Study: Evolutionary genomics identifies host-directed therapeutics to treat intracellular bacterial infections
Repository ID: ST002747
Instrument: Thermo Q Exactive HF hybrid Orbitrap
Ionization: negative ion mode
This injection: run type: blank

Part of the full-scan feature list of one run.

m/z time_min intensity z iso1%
119.0541 3.35 9.2e5 1 10
112.9856 3.37 4.1e6 - -
91.0037 3.37 1.1e7 - -
61.9883 3.37 2.0e6 - -
101.0436 3.37 1.4e6 - -
195.8109 3.37 8.9e5 - -
120.0604 3.38 1.6e7 1 4
115.9207 3.38 8.2e5 - -
119.0541 3.39 1.0e6 1 13
197.8079 3.42 1.1e6 - -
91.0037 3.43 1.1e7 - -
112.9856 3.45 3.9e6 - -
89.0245 3.46 5.7e6 - -
101.0436 3.46 8.0e5 - -
91.0037 3.49 1.0e7 - -
61.9883 3.49 1.7e6 - -
137.0356 3.50 6.9e5 - -
89.0245 3.50 1.0e7 - -
89.0244 3.54 1.6e7 - -
91.0037 3.60 1.1e7 - -
89.0244 3.61 2.2e7 - -
61.9882 3.62 1.5e6 - -
187.0419 3.62 9.8e5 1 7
115.0208 3.62 2.0e6 - -
115.0208 3.65 1.8e6 - -
89.0244 3.66 2.3e7 - -
112.9856 3.69 3.7e6 - -
61.9882 3.69 1.5e6 - -
89.0244 3.70 2.3e7 1 4
89.0244 3.73 2.1e7 - -
89.0244 3.77 1.9e7 - -
117.0192 3.77 8.0e5 - -
91.0037 3.79 1.1e7 - -
89.0244 3.80 1.6e7 - -
117.0193 3.82 1.5e6 - -
61.9883 3.83 1.4e6 - -
89.0245 3.83 1.4e7 - -
91.0037 3.84 1.1e7 - -
119.0318 3.85 3.9e6 - -
89.0245 3.87 1.1e7 - -
